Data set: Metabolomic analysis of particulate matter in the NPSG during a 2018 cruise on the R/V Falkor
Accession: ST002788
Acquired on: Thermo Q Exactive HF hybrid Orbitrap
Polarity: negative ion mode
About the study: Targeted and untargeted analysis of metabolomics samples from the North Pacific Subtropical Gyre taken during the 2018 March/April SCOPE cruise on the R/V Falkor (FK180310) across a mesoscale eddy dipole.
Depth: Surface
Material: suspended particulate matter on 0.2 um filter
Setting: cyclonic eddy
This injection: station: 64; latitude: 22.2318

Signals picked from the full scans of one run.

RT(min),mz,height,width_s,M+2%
9.31,408.988,8.1e4,11,-
9.31,659.333,7.8e4,12,-
9.31,210.931,7.8e4,10,-
9.31,802.006,7.8e4,11,-
9.31,659.998,7.6e4,10,-
9.31,488.493,7.5e4,12,-
9.31,641.665,7.5e4,11,-
9.31,783.672,7.3e4,11,56
9.31,834.013,7.1e4,12,-
9.31,834.679,7.0e4,13,-
9.31,358.980,6.9e4,23,-
9.31,353.988,6.9e4,12,-
9.31,692.005,6.6e4,8,-
9.31,491.488,6.5e4,18,-
9.31,640.999,6.5e4,10,-
9.31,435.489,6.2e4,15,-
9.31,437.486,6.0e4,18,-
9.31,384.483,6.0e4,12,-
9.31,551.328,5.8e4,8,-
9.33,838.673,2.0e5,12,-
9.33,331.480,1.2e5,20,-
9.33,409.986,1.2e5,12,-
9.33,835.344,1.2e5,11,-
9.33,498.325,1.1e5,17,-
9.33,461.991,1.0e5,18,-
9.33,460.993,1.0e5,20,-
9.33,490.490,9.5e4,16,-
9.33,517.990,9.3e4,17,39
9.33,622.998,9.2e4,18,-
9.33,489.491,8.1e4,19,-
9.33,496.994,7.8e4,8,-
9.33,552.660,7.5e4,10,-
9.33,840.669,7.2e4,11,-
9.33,801.340,7.0e4,14,-
9.33,658.667,6.8e4,10,-
9.33,436.488,6.4e4,23,-
9.33,677.666,6.2e4,9,-
9.33,516.658,6.1e4,12,-
9.33,803.338,6.0e4,10,-
9.33,305.977,5.9e4,20,-
9.33,543.493,5.8e4,13,-
9.34,785.004,9.7e4,18,63
9.34,677.000,7.8e4,16,-
9.34,624.995,6.6e4,16,-
9.34,642.331,6.3e4,10,-
9.34,112.984,6.2e4,36,-
9.34,730.004,6.2e4,10,92
9.36,74.939,7.0e5,26,-
9.36,128.998,1.5e5,3,-
9.36,130.995,1.2e5,4,-
9.38,697.331,9.1e4,17,-
9.38,597.495,7.6e4,21,-
9.38,661.329,6.7e4,14,-
9.38,800.674,6.5e4,10,-
9.38,570.993,5.9e4,19,-
9.39,152.883,2.2e5,4,-
9.39,150.886,1.7e5,4,-
9.42,162.841,6.2e4,7,-
9.48,60.983,8.7e4,9,-
9.50,63.991,7.2e4,26,-
9.53,94.979,3.2e5,7,-
9.53,215.032,1.1e5,25,-
9.53,243.099,6.6e4,23,-
9.58,135.029,7.9e4,11,-
9.59,199.805,5.8e5,5,-
9.59,150.886,3.4e5,4,-
9.59,152.883,3.2e5,8,-
9.59,114.919,2.9e5,18,-
9.59,154.880,1.1e5,6,-
9.59,165.040,5.7e4,6,-
9.61,242.080,8.2e4,9,-
9.61,246.057,6.9e4,14,-
9.61,174.077,6.5e4,12,-
9.63,126.903,3.7e5,17,-
9.63,68.013,6.5e4,9,-
9.63,235.082,5.9e4,11,-
9.63,199.953,5.8e4,8,-
9.64,198.954,5.9e5,7,-
9.64,155.058,2.8e5,12,-
9.64,252.942,2.0e5,7,-
9.64,143.070,1.6e5,11,-
9.64,113.923,1.4e5,17,-
9.64,168.916,1.2e5,7,-
9.64,197.957,1.2e5,7,-
9.64,204.825,1.1e5,5,-
9.64,263.018,1.0e5,5,-
9.64,292.073,9.6e4,10,-
9.64,262.784,8.4e4,7,-
9.64,254.939,7.4e4,6,-
9.64,260.787,6.9e4,5,-
9.64,288.909,6.9e4,7,-
9.66,330.919,4.5e5,7,49
9.66,268.801,1.7e5,7,-
9.66,232.925,1.5e5,8,-
9.66,188.847,1.3e5,4,-
9.66,270.798,1.1e5,8,-
9.66,170.913,1.1e5,7,-
9.66,234.931,9.5e4,5,-
9.66,186.850,7.8e4,4,-
9.66,210.842,7.5e4,10,-
9.66,264.781,7.2e4,7,-
9.66,202.828,6.4e4,8,-
9.66,212.862,6.1e4,7,-
9.67,312.909,6.1e5,6,48
9.67,258.921,2.5e5,6,-
9.67,224.812,2.5e5,3,-
9.67,60.869,2.1e5,7,-
9.67,108.936,1.8e5,11,-
9.67,186.882,1.7e5,5,-
9.67,311.912,1.6e5,5,-
9.67,188.879,1.5e5,7,-
9.67,336.899,1.5e5,4,-
9.67,329.923,1.5e5,5,-
9.67,222.814,1.2e5,3,-
9.67,276.932,1.1e5,5,-
9.67,190.844,1.0e5,4,-
9.67,266.804,9.2e4,7,-
9.67,214.859,7.8e4,6,-
9.67,208.844,7.6e4,8,-
9.69,157.907,6.9e5,9,23
9.69,92.959,6.8e5,10,43
9.69,208.934,5.8e5,7,-
9.69,210.931,2.2e5,7,-
9.69,286.912,2.0e5,7,-
9.70,74.961,3.7e5,15,-
9.70,60.869,2.7e5,4,-
9.70,134.894,2.0e5,7,-
9.72,134.864,6.4e5,12,-
9.72,167.836,5.5e5,7,-
9.72,171.831,3.3e5,8,-
9.72,136.862,3.0e5,13,-
9.72,168.836,1.6e5,4,-
9.72,76.958,1.6e5,9,-
9.72,89.023,1.5e5,31,-
9.73,169.833,6.7e5,7,-
9.73,60.983,6.4e5,5,-
9.73,170.833,1.5e5,7,-
9.73,184.007,9.4e4,34,-
9.73,305.125,8.4e4,8,-
9.73,113.060,7.4e4,10,-
9.73,150.950,7.1e4,7,-
9.75,60.967,5.7e5,4,-
9.75,89.013,8.5e4,6,-
9.77,60.869,5.0e5,15,-
9.77,92.024,4.0e5,13,-
9.77,217.108,1.4e5,97,-
9.77,227.330,1.3e5,6,-
9.77,273.098,1.1e5,16,-
9.77,171.102,1.1e5,6,-
9.77,148.961,9.0e4,6,-
9.78,61.017,3.9e5,13,-
9.78,237.124,9.6e4,11,-
9.80,91.029,5.2e5,15,-
9.80,130.040,4.4e5,7,-
9.80,82.029,3.6e5,6,-
9.80,120.056,3.6e5,14,-
9.80,163.062,3.5e5,8,-
9.80,148.051,3.4e5,15,-
9.80,118.040,3.4e5,11,-
9.80,134.035,3.4e5,13,-
9.80,171.067,3.0e5,15,-
9.80,121.051,2.8e5,14,-
9.80,133.051,2.6e5,6,-
9.80,122.035,2.3e5,16,-
9.80,147.067,2.2e5,13,-
9.80,186.078,2.0e5,14,-
9.80,90.009,1.8e5,4,-
9.80,144.056,1.7e5,10,-
9.80,95.024,1.7e5,17,-
9.80,133.040,1.7e5,9,-
9.80,97.065,1.5e5,9,-
9.80,93.008,1.4e5,12,-
9.80,146.071,1.4e5,14,-
9.80,172.062,1.4e5,8,-
9.80,116.024,1.1e5,7,-
9.80,96.911,1.1e5,18,-
9.80,108.019,1.1e5,15,-
9.80,111.055,1.1e5,13,-
9.80,160.051,9.2e4,9,-
9.80,96.056,8.7e4,6,-
9.80,229.072,8.2e4,9,-
9.80,111.019,8.2e4,10,-
9.80,97.040,7.9e4,6,-
9.81,231.087,3.0e5,37,-
9.81,187.061,2.4e5,65,-
9.81,189.077,2.4e5,45,-
9.81,94.913,1.3e5,15,-
9.81,61.009,1.0e5,14,-
9.83,128.031,4.1e5,11,-
9.83,219.087,3.1e5,47,-
9.83,65.013,2.6e5,9,-
9.83,110.035,1.6e5,11,-
9.83,63.999,9.8e4,7,-
9.84,262.103,1.1e5,17,-
9.84,219.123,7.8e4,6,-
9.86,173.081,1.8e5,35,-
9.86,61.004,1.7e5,21,-
9.86,60.980,1.5e5,13,-
9.86,238.948,1.1e5,24,-
9.86,198.924,1.1e5,13,-
